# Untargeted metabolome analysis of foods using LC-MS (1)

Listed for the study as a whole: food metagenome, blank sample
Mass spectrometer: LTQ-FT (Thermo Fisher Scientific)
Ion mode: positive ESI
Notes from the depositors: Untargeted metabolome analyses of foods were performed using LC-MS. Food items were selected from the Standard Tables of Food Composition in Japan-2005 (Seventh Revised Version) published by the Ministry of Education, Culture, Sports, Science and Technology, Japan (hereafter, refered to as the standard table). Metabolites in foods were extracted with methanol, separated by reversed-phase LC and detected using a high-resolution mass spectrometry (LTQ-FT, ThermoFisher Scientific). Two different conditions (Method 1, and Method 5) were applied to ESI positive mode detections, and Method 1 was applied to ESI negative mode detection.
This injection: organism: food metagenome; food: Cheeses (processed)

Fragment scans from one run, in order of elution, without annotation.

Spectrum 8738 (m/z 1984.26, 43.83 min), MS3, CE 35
- vs (> 50 %): 1968.7837
- s (15–50 %): 1787.5413, 1901.0369, 1926.7107, 1930.4836, 1934.6816, 1948.2961, 1952.1143, 1955.6421, 1963.6521, 1972.1389
- m (4–15 %): 1959.7598, 1962.8574, 1975.2546

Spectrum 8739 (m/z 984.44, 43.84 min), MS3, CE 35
- vs (> 50 %): 577.3458
- s (15–50 %): 365.0895, 559.4215, 724.5771, 772.5110, 775.4282, 956.5310, 966.3740
- m (4–15 %): 337.3146, 528.4644, 531.3351, 544.3030, 938.4156, 940.6310

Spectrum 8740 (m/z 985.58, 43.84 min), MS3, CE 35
- vs (> 50 %): 577.3693, 578.4193, 725.4758
- s (15–50 %): 724.1736, 772.5841, 773.4850, 776.4684, 939.5247, 957.8073, 967.5271
- m (4–15 %): 365.2951, 621.3168, 741.4830, 775.3623

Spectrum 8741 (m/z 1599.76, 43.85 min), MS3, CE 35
- vs (> 50 %): 1275.5154, 1388.5502, 1581.5944, 1582.7457
- s (15–50 %): 1153.3862, 1370.1730, 1371.0139, 1486.6547, 1554.5824, 1555.9550, 1563.6212, 1564.5328, 1565.5522, 1571.8990

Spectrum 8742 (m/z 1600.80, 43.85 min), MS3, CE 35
- vs (> 50 %): 1388.6724, 1389.9016, 1564.6370, 1581.7032, 1582.6740, 1583.8374
- s (15–50 %): 777.4517, 1160.7213, 1178.6216, 1275.4836, 1371.6664, 1469.5714, 1520.6051, 1563.5752

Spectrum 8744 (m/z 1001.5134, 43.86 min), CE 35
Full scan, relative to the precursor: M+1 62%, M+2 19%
- vs (> 50 %): 984.4104
- s (15–50 %): 594.3877, 741.4172, 772.4088
- m (4–15 %): 365.1627, 512.3374, 528.2579, 577.3240, 724.5319, 744.4210
- w (≤ 4 %): 337.2571, 609.3813, 754.6143, 869.4707

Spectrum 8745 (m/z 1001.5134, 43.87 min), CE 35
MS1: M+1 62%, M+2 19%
- vs (> 50 %): 594.4020, 772.4191, 984.5767, 985.5023
- s (15–50 %): 577.3982, 595.3489, 741.4676, 773.4261, 983.9747
- m (4–15 %): 337.1857, 365.2593, 742.5614, 744.4333, 745.4150

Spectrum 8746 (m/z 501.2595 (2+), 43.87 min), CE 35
- vs (> 50 %): 772.4352
- s (15–50 %): 230.0777
- w (≤ 4 %): 435.2888

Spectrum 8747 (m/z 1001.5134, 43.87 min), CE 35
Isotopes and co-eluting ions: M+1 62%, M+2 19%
- vs (> 50 %): 985.5264, 986.5645
- s (15–50 %): 594.4303, 595.3673, 596.4110, 742.4313, 772.6331, 773.4626, 774.4204
- m (4–15 %): 365.2677, 741.4874, 743.4319, 745.4453, 984.8004

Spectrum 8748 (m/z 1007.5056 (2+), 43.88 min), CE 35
- vs (> 50 %): 1599.7924, 1600.7917, 1996.3333
- s (15–50 %): 415.2728, 905.7661, 1944.8800, 1987.3190, 1994.8221
- m (4–15 %): 896.7383, 951.3931, 1581.8530, 1582.8021, 1939.9397, 1966.1643

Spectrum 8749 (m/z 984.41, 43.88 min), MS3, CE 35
- vs (> 50 %): 577.4746, 724.3823, 966.5559
- s (15–50 %): 365.2345, 559.3462, 772.5298, 775.2938, 956.5073
- m (4–15 %): 423.4251, 576.8246, 619.9828, 744.4389, 821.6660, 938.7513

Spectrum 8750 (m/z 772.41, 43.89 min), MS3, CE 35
- vs (> 50 %): 744.4612
- s (15–50 %): 528.3452, 754.5798
- m (4–15 %): 337.3474, 365.2382, 439.5338, 500.3565, 510.2986, 512.3336, 609.6158, 618.3541, 630.0138, 630.6147, 675.4319

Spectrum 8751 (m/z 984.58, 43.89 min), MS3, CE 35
- vs (> 50 %): 577.3837
- s (15–50 %): 365.1442, 724.4715, 772.5138, 775.4071, 956.4843, 966.4893
- m (4–15 %): 337.2194, 559.2605, 609.4991, 744.4547, 803.4568, 821.5696, 940.6516

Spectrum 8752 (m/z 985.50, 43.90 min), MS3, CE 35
- vs (> 50 %): 577.3640, 578.4453
- s (15–50 %): 724.3972, 725.5120, 773.3888, 775.4407, 776.4255, 956.5426, 957.6187, 967.4808
- m (4–15 %): 365.2644, 560.3765, 745.3257, 772.5055

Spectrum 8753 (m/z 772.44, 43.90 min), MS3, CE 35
- vs (> 50 %): 528.3999, 744.4302
- s (15–50 %): 630.4528, 754.4785
- m (4–15 %): 365.1909, 467.4783, 483.3560, 500.4014, 512.2968, 562.4285, 609.5193, 618.3157, 675.4512, 727.4819

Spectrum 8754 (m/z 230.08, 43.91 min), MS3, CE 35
- vs (> 50 %): 213.1299
- s (15–50 %): 132.8990
- m (4–15 %): 69.9695, 116.0042, 212.2572

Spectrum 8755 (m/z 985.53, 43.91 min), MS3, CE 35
- vs (> 50 %): 577.2931, 578.4852, 725.3887, 957.6088
- s (15–50 %): 365.2146, 724.3785, 772.3246, 773.4968, 776.5535, 941.8572, 967.6343
- m (4–15 %): 560.2180, 582.0334, 741.1754

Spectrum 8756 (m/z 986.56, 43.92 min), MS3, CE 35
- vs (> 50 %): 577.3606, 578.4126, 579.3969, 726.4000, 958.6899
- s (15–50 %): 366.3134, 725.4444, 746.4862, 773.4854, 774.5179, 776.5321, 777.3472, 957.7791, 968.5176

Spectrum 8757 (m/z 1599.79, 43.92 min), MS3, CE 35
- vs (> 50 %): 1275.6079, 1388.7216, 1563.3621, 1581.8546, 1582.8634
- s (15–50 %): 1153.6029, 1266.7994, 1365.4832, 1370.5784, 1389.6244, 1485.8505, 1486.7056, 1564.1644, 1565.1720

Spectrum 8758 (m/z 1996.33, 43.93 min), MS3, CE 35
- vs (> 50 %): 1983.7271
- s (15–50 %): 1870.6279, 1962.6680, 1987.7227, 1993.7561
- m (4–15 %): 1918.7729, 1933.1340, 1938.0623, 1952.3572, 1959.0522, 1968.3831, 1970.1238, 1980.6616, 1991.4370

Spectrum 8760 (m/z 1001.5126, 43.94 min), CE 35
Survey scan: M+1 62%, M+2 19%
- vs (> 50 %): 772.4234, 984.5270
- s (15–50 %): 594.3852, 741.4145
- m (4–15 %): 337.1784, 365.2206, 512.3219, 528.3054, 577.4757, 724.3569, 744.4810
- w (≤ 4 %): 754.4829, 887.4326

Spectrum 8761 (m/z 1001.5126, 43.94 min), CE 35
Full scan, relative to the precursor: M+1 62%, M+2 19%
- vs (> 50 %): 594.3953, 772.4247, 984.5568, 985.4922
- s (15–50 %): 595.4106, 741.4781, 742.3983, 773.4443, 983.9161
- m (4–15 %): 337.2385, 365.2166, 528.4613, 577.4027, 744.4005

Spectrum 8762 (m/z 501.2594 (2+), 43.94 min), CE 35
- vs (> 50 %): 772.4306
- s (15–50 %): 230.1571
- w (≤ 4 %): 594.5099

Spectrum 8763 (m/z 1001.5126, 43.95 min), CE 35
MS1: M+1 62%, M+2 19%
- vs (> 50 %): 985.5295, 986.5315
- s (15–50 %): 594.3669, 595.3516, 742.4929, 772.5922, 773.4863, 774.5534, 984.8680
- m (4–15 %): 365.2186, 596.3474, 741.6722, 743.4659, 745.4359

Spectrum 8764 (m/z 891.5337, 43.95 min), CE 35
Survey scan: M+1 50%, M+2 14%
- vs (> 50 %): 566.3579
- s (15–50 %): 538.4633, 549.2548
- m (4–15 %): 326.2887, 340.2336, 453.2645, 521.2959, 532.3884, 663.4916

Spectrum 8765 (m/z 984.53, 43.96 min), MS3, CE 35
- vs (> 50 %): 577.4387
- s (15–50 %): 724.4910, 772.4497, 775.5149, 956.5747, 966.5166
- m (4–15 %): 337.3376, 365.1849, 512.3953, 559.3976, 609.3499, 744.3943, 821.6963, 912.5181

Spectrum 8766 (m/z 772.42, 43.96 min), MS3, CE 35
- vs (> 50 %): 528.3140, 744.4286
- s (15–50 %): 618.4335, 754.5689
- m (4–15 %): 365.2271, 500.3790, 562.3520, 609.5526, 630.5491, 657.6892, 675.3795, 727.3705
- w (≤ 4 %): 467.1965

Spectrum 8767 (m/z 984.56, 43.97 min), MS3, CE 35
- vs (> 50 %): 577.3788, 724.5608, 772.4160
- s (15–50 %): 620.3318, 775.4504, 966.6154
- m (4–15 %): 365.3598, 500.4595, 528.4099, 549.3337, 559.6127, 740.3748, 821.5323, 956.5007

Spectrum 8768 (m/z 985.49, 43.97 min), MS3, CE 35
- vs (> 50 %): 577.3829
- s (15–50 %): 365.2395, 578.4543, 724.3477, 725.4345, 773.4760, 775.4370, 776.4675, 956.5562, 957.4813, 966.6936, 967.7162
- m (4–15 %): 559.3566, 772.5160

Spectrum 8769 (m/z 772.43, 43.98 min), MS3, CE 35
- vs (> 50 %): 528.3608, 744.4125
- s (15–50 %): 754.5149
- m (4–15 %): 365.2081, 500.3005, 512.3854, 609.4757, 618.4498, 630.3275, 675.3757
- w (≤ 4 %): 337.1736, 467.4828, 476.2804, 483.4312
